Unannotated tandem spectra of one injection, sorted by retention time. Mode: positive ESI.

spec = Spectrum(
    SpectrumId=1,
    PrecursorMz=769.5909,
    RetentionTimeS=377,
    x=[184.073, 579.534, 580.538, 597.485, 721.472, 752.552, 758.567, 759.573, 769.584],
    I=[8.2, 10.9, 100.0, 2.3, 2.8, 9.0, 23.6, 2.2, 51.8]
)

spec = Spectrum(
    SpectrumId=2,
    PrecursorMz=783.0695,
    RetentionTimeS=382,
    x=[125.000, 184.074, 185.076, 758.569, 781.554, 783.072],
    I=[3.0, 100.0, 8.1, 2.0, 2.4, 2.6]
)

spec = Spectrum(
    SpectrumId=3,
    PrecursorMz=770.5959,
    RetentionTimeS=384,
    x=[184.072, 579.534, 580.537, 581.540, 629.533, 753.553],
    I=[9.4, 14.8, 17.5, 100.0, 2.9, 10.9]
)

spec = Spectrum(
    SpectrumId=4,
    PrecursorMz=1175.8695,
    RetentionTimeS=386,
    x=[184.071, 758.565, 759.583, 780.560, 782.536, 784.591, 785.589, 785.619, 806.568, 809.591],
    I=[6.1, 6.1, 4.2, 3.9, 3.7, 100.0, 18.7, 5.3, 7.3, 4.7]
)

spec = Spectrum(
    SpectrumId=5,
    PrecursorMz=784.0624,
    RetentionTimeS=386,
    x=[86.098, 125.000, 184.073, 184.963, 478.327, 496.341, 528.346, 601.519, 782.086],
    I=[3.8, 9.8, 100.0, 4.5, 2.2, 6.5, 3.1, 2.9, 17.5]
)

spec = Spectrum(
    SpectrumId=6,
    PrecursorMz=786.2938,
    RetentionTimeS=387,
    x=[86.098, 125.000, 184.074, 185.077, 186.079, 784.084],
    I=[2.1, 5.3, 100.0, 43.4, 18.7, 7.1]
)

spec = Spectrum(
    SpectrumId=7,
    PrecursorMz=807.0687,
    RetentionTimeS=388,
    x=[146.981, 184.073, 601.519, 602.526, 623.503, 624.504, 747.495, 748.499, 784.589, 807.070],
    I=[7.7, 100.0, 11.0, 10.0, 48.2, 54.2, 49.7, 66.7, 12.7, 10.3]
)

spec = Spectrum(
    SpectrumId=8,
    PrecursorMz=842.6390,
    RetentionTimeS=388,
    x=[184.073, 784.586, 842.638],
    I=[10.7, 100.0, 22.1]
)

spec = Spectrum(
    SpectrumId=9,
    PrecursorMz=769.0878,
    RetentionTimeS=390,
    x=[125.000, 184.073, 185.076, 186.078, 579.535, 580.543, 627.534, 628.527, 731.609, 753.589],
    I=[3.7, 100.0, 27.2, 12.7, 2.5, 4.4, 4.5, 3.9, 7.9, 8.2]
)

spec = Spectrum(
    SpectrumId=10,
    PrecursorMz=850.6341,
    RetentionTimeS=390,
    x=[184.074, 767.570, 791.471, 792.592, 850.633],
    I=[10.7, 5.6, 2.9, 100.0, 32.0]
)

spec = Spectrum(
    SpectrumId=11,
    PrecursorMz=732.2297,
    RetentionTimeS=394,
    x=[124.999, 184.073, 185.076, 714.598, 730.272],
    I=[2.4, 100.0, 17.1, 4.6, 2.0]
)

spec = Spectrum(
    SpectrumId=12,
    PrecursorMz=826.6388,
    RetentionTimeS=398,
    x=[184.072, 185.077, 628.604, 646.605, 725.535, 766.582, 768.592, 808.675, 826.645],
    I=[20.7, 2.4, 2.2, 2.4, 2.1, 2.9, 100.0, 5.6, 99.2]
)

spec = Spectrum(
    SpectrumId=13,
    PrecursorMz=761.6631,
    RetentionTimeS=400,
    x=[86.098, 125.000, 184.073, 184.857, 184.961, 185.075, 496.341, 497.344, 578.522, 759.164],
    I=[4.7, 10.7, 100.0, 5.5, 5.5, 41.2, 3.6, 5.3, 3.3, 21.3]
)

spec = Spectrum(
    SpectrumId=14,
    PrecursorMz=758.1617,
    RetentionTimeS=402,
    x=[125.000, 184.073, 185.076, 740.616, 756.167],
    I=[2.3, 100.0, 7.5, 2.1, 2.2]
)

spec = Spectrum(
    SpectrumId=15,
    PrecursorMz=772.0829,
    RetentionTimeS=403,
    x=[125.000, 184.073, 185.076, 599.502, 600.507, 723.495, 724.503, 760.587, 761.590, 772.075],
    I=[3.0, 100.0, 11.8, 4.1, 3.3, 6.1, 4.8, 42.4, 41.4, 12.3]
)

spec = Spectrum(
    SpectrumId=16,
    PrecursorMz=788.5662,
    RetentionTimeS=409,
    x=[86.097, 125.000, 184.073, 185.076, 186.078, 525.374, 526.378, 786.096],
    I=[2.6, 6.5, 100.0, 55.6, 30.8, 2.7, 2.2, 13.3]
)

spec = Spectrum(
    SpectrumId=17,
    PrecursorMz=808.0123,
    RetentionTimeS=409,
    x=[146.982, 184.073, 185.076, 465.236, 603.536, 625.518, 749.513, 786.601, 787.609, 788.608],
    I=[9.7, 75.4, 5.2, 5.9, 20.9, 90.3, 94.9, 71.5, 100.0, 43.6]
)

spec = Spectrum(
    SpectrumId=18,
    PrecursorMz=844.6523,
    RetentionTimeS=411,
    x=[184.073, 786.602, 844.645],
    I=[11.2, 100.0, 32.9]
)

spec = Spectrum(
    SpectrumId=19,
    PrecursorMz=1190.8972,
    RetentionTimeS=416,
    x=[184.070, 625.520, 774.613, 775.601, 786.599, 787.608, 808.584, 809.589, 810.609, 1190.882],
    I=[7.0, 5.0, 6.2, 5.1, 57.2, 38.1, 74.5, 43.2, 4.1, 100.0]
)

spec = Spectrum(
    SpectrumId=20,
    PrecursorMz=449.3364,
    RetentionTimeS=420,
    x=[59.063, 406.377, 449.339],
    I=[37.7, 2.2, 100.0]
)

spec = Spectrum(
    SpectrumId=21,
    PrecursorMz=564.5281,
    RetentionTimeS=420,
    x=[262.256, 264.272, 280.267, 282.279, 345.205, 506.359, 516.508, 528.509, 546.525, 547.413],
    I=[34.5, 16.7, 3.8, 2.3, 4.5, 5.7, 2.4, 6.6, 100.0, 4.7]
)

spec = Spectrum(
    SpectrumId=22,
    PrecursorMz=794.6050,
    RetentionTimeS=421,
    x=[184.073, 367.323, 653.551, 794.599],
    I=[13.5, 1.0, 45.0, 100.0]
)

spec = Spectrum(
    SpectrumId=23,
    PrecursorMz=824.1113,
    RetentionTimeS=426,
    x=[125.000, 184.073, 185.076, 812.617, 813.617, 821.990],
    I=[2.3, 100.0, 6.4, 6.3, 5.6, 2.5]
)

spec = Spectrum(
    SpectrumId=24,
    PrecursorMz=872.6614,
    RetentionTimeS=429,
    x=[184.073, 785.650, 813.625, 814.621, 872.655],
    I=[11.5, 1.7, 3.1, 26.7, 100.0]
)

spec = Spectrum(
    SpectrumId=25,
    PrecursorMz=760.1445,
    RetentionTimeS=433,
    x=[125.000, 184.073, 185.076, 742.633, 758.213],
    I=[2.9, 100.0, 11.2, 3.6, 2.0]
)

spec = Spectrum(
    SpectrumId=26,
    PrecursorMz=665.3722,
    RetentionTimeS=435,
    x=[159.081, 215.139, 271.206, 279.116, 361.096, 511.193, 567.264, 605.320, 623.325, 665.368],
    I=[6.3, 11.1, 10.2, 6.3, 7.4, 7.2, 41.9, 46.0, 100.0, 35.3]
)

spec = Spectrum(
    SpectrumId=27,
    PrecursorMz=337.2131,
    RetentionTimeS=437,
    x=[59.063, 69.073, 95.087, 201.043, 245.223, 279.102, 337.215],
    I=[100.0, 2.6, 2.4, 2.3, 2.5, 2.7, 47.9]
)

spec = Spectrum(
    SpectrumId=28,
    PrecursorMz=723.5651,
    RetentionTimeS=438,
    x=[580.535, 581.540, 582.545, 723.565],
    I=[25.7, 21.3, 100.0, 81.4]
)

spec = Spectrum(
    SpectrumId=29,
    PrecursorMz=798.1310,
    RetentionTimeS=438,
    x=[184.073, 185.076, 618.582, 655.567, 656.570, 657.571, 780.643, 785.650, 788.615, 798.122],
    I=[100.0, 10.8, 3.7, 3.0, 16.6, 27.3, 10.0, 5.4, 9.9, 3.8]
)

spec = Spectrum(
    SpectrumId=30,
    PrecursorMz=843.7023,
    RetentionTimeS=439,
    x=[184.073, 785.653, 786.602, 787.602],
    I=[19.6, 100.0, 2.0, 14.5]
)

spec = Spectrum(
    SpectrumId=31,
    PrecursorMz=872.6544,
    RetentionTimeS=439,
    x=[184.073, 814.633, 872.659],
    I=[14.6, 96.0, 100.0]
)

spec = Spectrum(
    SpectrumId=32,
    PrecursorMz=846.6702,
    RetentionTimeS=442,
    x=[184.073, 788.617],
    I=[12.5, 100.0]
)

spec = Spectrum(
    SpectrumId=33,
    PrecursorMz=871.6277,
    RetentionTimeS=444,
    x=[184.074, 219.174, 688.554, 688.581, 784.595, 811.557, 812.569, 812.681, 813.633, 871.638],
    I=[2.3, 2.8, 2.2, 1.4, 1.1, 1.1, 12.8, 0.7, 24.9, 100.0]
)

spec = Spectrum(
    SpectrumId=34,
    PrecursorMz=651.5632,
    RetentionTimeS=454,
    x=[59.062, 135.082, 262.250, 395.298, 633.620, 651.572],
    I=[16.8, 1.6, 1.7, 2.1, 4.4, 100.0]
)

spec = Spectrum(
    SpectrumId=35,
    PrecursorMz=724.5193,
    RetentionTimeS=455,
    x=[495.264, 496.272, 551.330, 552.331, 607.394, 608.394, 663.457, 664.458, 724.521],
    I=[3.5, 6.7, 5.1, 14.0, 5.0, 23.3, 9.2, 100.0, 44.9]
)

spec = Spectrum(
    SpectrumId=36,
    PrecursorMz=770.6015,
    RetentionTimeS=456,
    x=[184.072, 250.250, 264.272, 565.568, 572.575, 590.588, 629.549, 711.534, 752.647, 770.605],
    I=[3.7, 2.3, 1.6, 1.4, 2.4, 7.0, 1.2, 14.8, 15.0, 100.0]
)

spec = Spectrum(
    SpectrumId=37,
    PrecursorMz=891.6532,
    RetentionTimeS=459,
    x=[184.073, 262.052, 626.585, 750.583, 809.652, 809.711, 891.661],
    I=[2.2, 2.5, 4.9, 11.9, 63.3, 2.5, 100.0]
)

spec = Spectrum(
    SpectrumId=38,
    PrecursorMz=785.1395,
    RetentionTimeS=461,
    x=[125.012, 184.071, 185.072, 185.084, 643.572],
    I=[2.4, 100.0, 4.4, 3.4, 2.7]
)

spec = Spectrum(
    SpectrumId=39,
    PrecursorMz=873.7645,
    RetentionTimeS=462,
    x=[184.073, 185.077, 814.691, 815.690, 835.654, 873.752],
    I=[11.0, 2.7, 10.1, 100.0, 2.6, 56.0]
)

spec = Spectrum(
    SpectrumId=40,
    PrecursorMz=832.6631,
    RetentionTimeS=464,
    x=[184.074, 630.629, 649.516, 652.625, 670.633, 691.603, 773.521, 774.638, 803.125, 832.669],
    I=[10.8, 2.0, 5.6, 2.9, 6.3, 3.3, 5.0, 40.5, 2.2, 100.0]
)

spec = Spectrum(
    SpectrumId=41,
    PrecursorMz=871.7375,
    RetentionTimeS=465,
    x=[184.073, 813.685, 871.735],
    I=[16.1, 100.0, 18.4]
)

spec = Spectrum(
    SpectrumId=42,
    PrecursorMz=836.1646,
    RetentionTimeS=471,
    x=[652.601, 653.608, 776.595, 777.597, 836.161],
    I=[49.6, 53.5, 58.4, 100.0, 4.0]
)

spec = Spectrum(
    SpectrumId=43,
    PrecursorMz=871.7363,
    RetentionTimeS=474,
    x=[184.073, 813.686, 871.737],
    I=[12.9, 100.0, 24.7]
)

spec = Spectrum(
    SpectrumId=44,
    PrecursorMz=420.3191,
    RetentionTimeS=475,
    x=[162.945, 184.071, 240.020, 264.273, 325.043, 385.330, 411.307, 411.324, 411.803, 420.321],
    I=[9.1, 4.5, 4.5, 13.2, 17.2, 7.3, 12.5, 8.8, 4.5, 100.0]
)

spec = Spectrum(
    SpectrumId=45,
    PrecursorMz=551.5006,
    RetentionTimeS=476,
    x=[123.121, 133.065, 239.232, 299.353, 301.141, 383.133, 403.326, 495.251, 495.278, 551.505],
    I=[0.9, 1.6, 1.3, 1.4, 0.7, 0.8, 1.6, 4.1, 1.8, 100.0]
)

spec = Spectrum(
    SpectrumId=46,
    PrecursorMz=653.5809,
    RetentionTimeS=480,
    x=[59.064, 355.277, 355.315, 618.589, 618.609, 635.579, 635.603, 635.622, 636.594, 653.583],
    I=[22.0, 2.3, 5.8, 6.2, 3.1, 7.3, 3.6, 9.2, 4.2, 100.0]
)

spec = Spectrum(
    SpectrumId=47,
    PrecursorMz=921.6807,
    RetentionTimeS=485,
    x=[301.142, 642.581, 643.527, 921.690],
    I=[9.3, 4.9, 100.0, 31.3]
)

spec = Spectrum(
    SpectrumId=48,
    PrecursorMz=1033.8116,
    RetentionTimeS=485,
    x=[413.266, 642.584, 643.528, 1033.814],
    I=[26.4, 7.8, 100.0, 57.3]
)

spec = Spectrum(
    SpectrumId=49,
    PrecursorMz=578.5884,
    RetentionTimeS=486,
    x=[266.284, 268.302, 284.297, 301.140, 312.328, 526.885, 560.576, 561.361, 576.744, 578.588],
    I=[23.4, 0.7, 3.6, 16.5, 8.2, 0.8, 24.7, 0.7, 1.8, 100.0]
)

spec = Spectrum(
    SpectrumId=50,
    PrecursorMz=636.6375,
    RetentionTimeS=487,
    x=[59.063, 264.268, 282.277, 337.279, 339.292, 600.613, 601.519, 618.620, 619.540, 636.639],
    I=[7.0, 32.1, 6.1, 11.7, 14.5, 6.7, 23.3, 94.3, 4.3, 100.0]
)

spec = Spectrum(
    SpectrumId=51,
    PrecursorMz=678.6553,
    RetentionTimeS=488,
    x=[59.061, 151.151, 391.267, 580.537, 580.565, 660.631, 661.456, 661.480, 661.649, 678.655],
    I=[6.0, 0.8, 1.9, 17.1, 2.0, 5.5, 2.5, 0.8, 7.6, 100.0]
)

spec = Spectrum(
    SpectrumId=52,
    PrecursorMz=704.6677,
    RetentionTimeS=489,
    x=[59.063, 184.074, 185.072, 264.275, 399.316, 628.605, 704.664],
    I=[6.9, 12.0, 1.2, 1.3, 1.8, 3.6, 100.0]
)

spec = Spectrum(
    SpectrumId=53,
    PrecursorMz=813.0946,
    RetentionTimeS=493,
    x=[184.073, 185.086, 265.274, 628.546, 631.614, 632.633, 778.602, 794.700],
    I=[100.0, 4.9, 2.9, 4.0, 4.0, 12.8, 3.3, 19.2]
)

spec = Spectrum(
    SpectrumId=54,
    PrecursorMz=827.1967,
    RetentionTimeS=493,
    x=[184.073, 654.615, 655.620, 778.616, 779.610, 779.642, 815.701, 816.700, 817.693, 827.186],
    I=[42.3, 14.6, 11.8, 28.1, 19.0, 3.7, 100.0, 92.3, 11.1, 39.7]
)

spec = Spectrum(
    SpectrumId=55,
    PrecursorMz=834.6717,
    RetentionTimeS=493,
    x=[184.073, 361.272, 474.368, 614.618, 632.630, 693.616, 693.648, 776.654, 805.142, 834.668],
    I=[2.3, 4.0, 4.6, 2.6, 3.5, 3.0, 1.7, 1.0, 3.1, 100.0]
)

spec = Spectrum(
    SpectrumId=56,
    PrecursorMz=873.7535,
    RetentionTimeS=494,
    x=[184.073, 815.702, 873.754],
    I=[13.1, 100.0, 22.1]
)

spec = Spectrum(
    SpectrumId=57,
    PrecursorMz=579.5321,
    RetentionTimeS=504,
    x=[301.142, 579.536],
    I=[100.0, 54.1]
)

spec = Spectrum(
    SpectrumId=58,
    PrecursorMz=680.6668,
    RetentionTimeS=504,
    x=[59.063, 264.271, 439.204, 495.266, 551.328, 604.602, 607.392, 622.616, 663.455, 680.669],
    I=[13.5, 1.0, 2.7, 9.6, 12.5, 4.1, 15.3, 1.3, 48.2, 100.0]
)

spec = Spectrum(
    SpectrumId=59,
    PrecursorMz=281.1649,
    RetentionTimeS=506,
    x=[121.028, 122.032, 123.034, 149.023, 150.026, 151.028, 205.088, 206.087, 207.091, 281.166],
    I=[3.4, 4.6, 3.1, 52.4, 79.3, 100.0, 4.1, 4.9, 15.0, 18.2]
)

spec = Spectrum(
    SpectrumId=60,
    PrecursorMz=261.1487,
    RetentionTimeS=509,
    x=[79.060, 95.085, 98.974, 99.983, 140.003, 141.037, 160.040, 201.064, 243.144],
    I=[13.9, 11.4, 100.0, 7.8, 13.8, 30.1, 19.7, 49.7, 12.1]
)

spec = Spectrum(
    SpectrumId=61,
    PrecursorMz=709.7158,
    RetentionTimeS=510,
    x=[59.064, 88.113, 102.129, 431.311, 586.601, 604.605, 622.606, 622.633, 707.450, 709.712],
    I=[1.7, 15.6, 1.4, 0.9, 2.2, 11.2, 4.3, 3.2, 1.1, 100.0]
)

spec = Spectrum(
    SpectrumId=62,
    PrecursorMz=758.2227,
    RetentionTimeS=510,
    x=[184.073, 207.033, 221.084, 281.051, 341.019, 355.071, 415.038, 429.089, 503.110, 758.224],
    I=[8.3, 1.2, 3.0, 13.5, 6.6, 4.5, 4.2, 7.0, 11.6, 100.0]
)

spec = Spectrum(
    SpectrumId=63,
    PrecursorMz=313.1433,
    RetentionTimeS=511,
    x=[65.041, 91.055, 121.028, 149.023, 205.086, 235.201, 239.070, 245.238, 269.029, 296.191],
    I=[4.0, 69.4, 4.9, 100.0, 23.9, 3.4, 2.6, 2.6, 3.6, 9.5]
)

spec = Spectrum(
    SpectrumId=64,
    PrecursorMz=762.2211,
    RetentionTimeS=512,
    x=[184.074, 283.051, 343.019, 431.080, 432.085, 505.107, 506.113, 507.101, 760.129, 762.221],
    I=[50.8, 8.2, 5.3, 3.8, 3.8, 5.7, 4.9, 4.9, 7.1, 100.0]
)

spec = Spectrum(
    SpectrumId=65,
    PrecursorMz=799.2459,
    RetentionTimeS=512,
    x=[59.061, 149.026, 184.074, 391.281, 391.299, 392.294, 413.290, 659.628, 739.478, 799.246],
    I=[4.6, 4.9, 30.4, 10.8, 3.8, 18.6, 4.1, 5.2, 10.9, 100.0]
)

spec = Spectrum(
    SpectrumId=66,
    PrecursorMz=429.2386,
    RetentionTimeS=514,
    x=[88.112, 137.096, 163.114, 165.091, 205.124, 233.162, 295.197, 383.323, 401.344, 429.243],
    I=[2.7, 4.7, 1.8, 24.1, 6.1, 6.5, 3.2, 5.5, 3.8, 100.0]
)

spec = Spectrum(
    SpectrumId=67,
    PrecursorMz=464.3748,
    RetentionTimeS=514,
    x=[59.066, 74.098, 88.102, 186.085, 207.045, 434.337, 447.115, 464.378],
    I=[2.0, 61.7, 2.4, 1.7, 1.8, 4.0, 12.2, 100.0]
)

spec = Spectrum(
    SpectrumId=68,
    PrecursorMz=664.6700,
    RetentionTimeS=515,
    x=[59.062, 279.291, 440.203, 495.271, 496.271, 552.333, 608.394, 629.533, 646.641, 664.671],
    I=[7.2, 9.6, 6.9, 10.3, 18.7, 27.0, 30.3, 4.9, 56.9, 100.0]
)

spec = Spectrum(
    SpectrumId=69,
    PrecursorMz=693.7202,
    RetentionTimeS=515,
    x=[88.112, 302.146, 413.273, 414.269, 415.277, 579.547, 630.623, 658.592, 676.576, 693.730],
    I=[30.2, 16.3, 34.2, 54.6, 48.7, 22.1, 17.8, 33.0, 18.0, 100.0]
)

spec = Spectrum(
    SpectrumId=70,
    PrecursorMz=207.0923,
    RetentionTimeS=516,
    x=[124.939, 143.083, 149.022, 151.033, 165.958, 190.076, 207.093],
    I=[5.4, 17.4, 5.9, 23.9, 100.0, 26.8, 62.8]
)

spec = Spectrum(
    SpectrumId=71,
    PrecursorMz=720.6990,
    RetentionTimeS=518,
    x=[59.063, 184.070, 369.353, 579.535, 605.583, 619.619, 619.640, 644.632, 703.589, 720.700],
    I=[5.6, 1.2, 1.5, 14.1, 1.0, 0.8, 0.7, 2.6, 0.7, 100.0]
)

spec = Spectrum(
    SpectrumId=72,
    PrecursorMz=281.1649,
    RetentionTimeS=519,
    x=[121.026, 122.033, 123.033, 149.023, 150.027, 151.028, 205.084, 206.090, 207.093, 281.167],
    I=[3.7, 3.3, 3.4, 54.2, 82.4, 100.0, 2.7, 7.5, 15.0, 20.3]
)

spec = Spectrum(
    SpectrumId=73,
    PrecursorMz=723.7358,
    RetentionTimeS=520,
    x=[88.113, 264.269, 369.352, 370.358, 600.615, 607.394, 618.617, 636.634, 663.455, 723.734],
    I=[19.7, 2.0, 2.4, 2.5, 1.2, 1.4, 14.0, 6.4, 7.4, 100.0]
)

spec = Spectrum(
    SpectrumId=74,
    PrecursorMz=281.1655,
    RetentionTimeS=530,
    x=[121.029, 122.033, 123.035, 149.023, 150.026, 151.028, 205.087, 206.088, 207.091, 281.164],
    I=[4.4, 4.1, 3.5, 58.2, 79.8, 100.0, 5.6, 6.9, 18.7, 25.1]
)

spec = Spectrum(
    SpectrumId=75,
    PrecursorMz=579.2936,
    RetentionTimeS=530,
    x=[301.141, 579.292],
    I=[100.0, 18.7]
)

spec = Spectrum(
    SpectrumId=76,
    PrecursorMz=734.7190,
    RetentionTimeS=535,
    x=[59.063, 184.074, 437.357, 463.361, 463.382, 489.406, 545.482, 601.525, 633.640, 699.613],
    I=[21.2, 84.9, 52.1, 15.9, 31.3, 21.8, 21.6, 100.0, 49.6, 29.4]
)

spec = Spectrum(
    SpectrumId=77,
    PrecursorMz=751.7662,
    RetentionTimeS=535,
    x=[88.113, 102.129, 311.309, 632.629, 650.632, 650.658, 709.378, 710.386, 711.379, 751.762],
    I=[18.0, 27.2, 2.5, 14.2, 5.3, 2.6, 4.3, 43.8, 7.4, 100.0]
)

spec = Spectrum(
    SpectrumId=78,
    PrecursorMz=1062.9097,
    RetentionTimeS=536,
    x=[413.266, 672.623, 1045.842, 1062.899],
    I=[9.3, 100.0, 2.2, 55.4]
)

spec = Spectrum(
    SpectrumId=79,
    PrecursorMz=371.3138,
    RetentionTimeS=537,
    x=[59.063, 101.061, 111.045, 129.056, 147.062, 166.949, 259.187, 354.365, 355.219, 356.224],
    I=[100.0, 34.7, 39.3, 99.6, 30.1, 34.8, 27.8, 16.2, 52.0, 50.8]
)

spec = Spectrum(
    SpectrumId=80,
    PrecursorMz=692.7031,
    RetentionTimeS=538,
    x=[59.063, 301.142, 302.146, 339.293, 413.267, 414.272, 601.517, 634.655, 657.588, 692.706],
    I=[7.4, 7.6, 4.9, 0.9, 16.2, 23.9, 0.9, 1.4, 0.6, 100.0]
)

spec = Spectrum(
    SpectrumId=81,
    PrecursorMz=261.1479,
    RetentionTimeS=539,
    x=[98.975, 99.980, 140.001, 141.008, 159.033, 160.000, 160.008, 160.038, 201.037, 201.064],
    I=[100.0, 24.0, 75.7, 37.8, 21.3, 16.6, 16.6, 22.1, 12.4, 34.1]
)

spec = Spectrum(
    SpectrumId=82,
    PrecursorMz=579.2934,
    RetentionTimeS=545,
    x=[301.141, 579.291],
    I=[100.0, 18.6]
)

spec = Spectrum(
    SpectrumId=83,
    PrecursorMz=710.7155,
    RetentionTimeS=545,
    x=[59.062, 88.113, 411.348, 439.379, 493.423, 521.458, 549.489, 652.685, 693.579, 710.719],
    I=[4.9, 6.2, 9.7, 2.8, 9.5, 10.3, 4.6, 2.2, 2.3, 100.0]
)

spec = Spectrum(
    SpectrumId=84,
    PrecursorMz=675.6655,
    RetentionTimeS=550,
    x=[360.353, 640.629, 658.640, 675.666],
    I=[28.5, 100.0, 5.0, 11.4]
)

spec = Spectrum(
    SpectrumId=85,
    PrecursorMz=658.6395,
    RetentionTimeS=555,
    x=[360.353, 640.630, 658.647],
    I=[17.8, 100.0, 33.3]
)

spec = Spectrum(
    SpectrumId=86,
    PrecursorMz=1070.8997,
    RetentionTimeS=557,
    x=[413.268, 663.432, 663.457, 680.468, 680.622, 928.697, 988.801, 1067.498],
    I=[88.7, 8.2, 12.2, 3.2, 100.0, 3.6, 2.7, 2.6]
)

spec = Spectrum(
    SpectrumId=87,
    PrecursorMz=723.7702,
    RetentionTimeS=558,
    x=[59.062, 88.113, 495.273, 551.334, 607.392, 636.658, 636.680, 663.455, 706.496, 723.770],
    I=[4.6, 19.4, 5.2, 10.8, 10.9, 4.9, 4.8, 43.8, 5.0, 100.0]
)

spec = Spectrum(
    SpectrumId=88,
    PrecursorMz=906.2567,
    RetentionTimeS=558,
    x=[221.084, 281.051, 295.102, 341.017, 355.072, 429.089, 503.114, 651.156, 889.231, 906.261],
    I=[3.0, 3.1, 0.9, 3.0, 9.2, 12.9, 1.5, 0.9, 1.0, 100.0]
)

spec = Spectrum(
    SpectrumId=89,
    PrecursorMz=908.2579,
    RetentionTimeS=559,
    x=[355.071, 429.091, 430.091, 431.089, 597.488, 599.505, 611.469, 873.707, 891.712, 908.261],
    I=[4.6, 4.6, 3.1, 5.0, 61.1, 61.1, 4.8, 2.6, 27.7, 100.0]
)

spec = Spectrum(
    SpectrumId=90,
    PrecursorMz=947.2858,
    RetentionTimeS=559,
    x=[59.063, 887.576, 887.616, 947.290],
    I=[2.6, 0.9, 0.8, 100.0]
)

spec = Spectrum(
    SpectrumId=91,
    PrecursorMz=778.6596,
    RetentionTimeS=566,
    x=[193.013, 221.048, 237.043, 461.301, 473.329, 491.358, 725.611, 743.623, 761.641, 778.664],
    I=[3.5, 15.3, 4.6, 3.0, 24.4, 4.0, 9.9, 84.2, 9.6, 100.0]
)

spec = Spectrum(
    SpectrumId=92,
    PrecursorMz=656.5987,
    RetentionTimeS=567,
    x=[189.169, 243.212, 271.233, 369.351, 411.357, 439.378, 439.397, 591.372, 639.577, 656.597],
    I=[2.8, 3.0, 5.4, 100.0, 3.5, 4.6, 2.7, 4.0, 13.0, 33.6]
)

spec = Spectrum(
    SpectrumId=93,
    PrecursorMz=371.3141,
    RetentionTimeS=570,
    x=[59.063, 83.050, 88.116, 128.956, 129.054, 166.952, 259.186, 268.980, 355.225, 356.231],
    I=[47.4, 13.0, 12.3, 29.7, 36.5, 33.8, 11.5, 100.0, 17.9, 18.0]
)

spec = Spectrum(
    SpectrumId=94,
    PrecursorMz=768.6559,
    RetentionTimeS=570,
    x=[184.073, 205.127, 310.310, 361.284, 468.412, 627.542, 709.511, 750.716, 750.748, 751.651],
    I=[58.7, 16.4, 17.7, 19.1, 18.6, 100.0, 17.2, 35.3, 15.7, 64.8]
)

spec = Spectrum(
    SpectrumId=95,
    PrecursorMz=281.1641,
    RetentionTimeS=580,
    x=[121.028, 122.032, 123.032, 149.023, 150.026, 151.028, 205.088, 206.088, 207.092, 281.164],
    I=[5.4, 3.1, 3.0, 57.2, 81.6, 100.0, 4.7, 7.5, 15.0, 20.6]
)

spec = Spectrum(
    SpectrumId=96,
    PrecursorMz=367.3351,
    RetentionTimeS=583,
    x=[88.113, 89.117, 322.307, 367.336],
    I=[100.0, 36.4, 4.1, 21.1]
)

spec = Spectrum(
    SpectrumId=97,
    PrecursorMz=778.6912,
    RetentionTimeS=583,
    x=[473.331, 479.414, 505.424, 507.439, 521.457, 522.527, 563.504, 577.520, 743.619, 778.684],
    I=[6.8, 5.0, 6.2, 5.1, 5.1, 4.9, 5.2, 14.9, 30.1, 100.0]
)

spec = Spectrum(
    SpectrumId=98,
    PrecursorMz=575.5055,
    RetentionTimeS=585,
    x=[121.103, 149.022, 150.028, 205.085, 206.088, 206.098, 279.158, 280.162, 339.299, 575.505],
    I=[0.8, 11.9, 4.6, 6.7, 3.3, 0.9, 16.8, 14.5, 0.7, 100.0]
)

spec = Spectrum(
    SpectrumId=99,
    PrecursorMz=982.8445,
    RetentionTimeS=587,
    x=[88.112, 875.688, 897.660, 897.700, 900.707, 924.709, 982.838],
    I=[4.5, 1.7, 2.6, 4.8, 67.5, 12.0, 100.0]
)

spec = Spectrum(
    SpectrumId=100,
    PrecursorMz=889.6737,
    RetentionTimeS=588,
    x=[88.114, 575.510, 576.509, 577.516, 578.526, 601.519, 602.523, 604.545, 872.737, 889.674],
    I=[2.6, 1.2, 2.1, 1.1, 2.0, 4.3, 11.4, 1.1, 1.3, 100.0]
)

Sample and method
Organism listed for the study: Homo sapiens
Method: reversed-phase LC-MS QTOF positive mode
Neuropathy: Neuropathy
Clinical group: Pre-diabetic
Study: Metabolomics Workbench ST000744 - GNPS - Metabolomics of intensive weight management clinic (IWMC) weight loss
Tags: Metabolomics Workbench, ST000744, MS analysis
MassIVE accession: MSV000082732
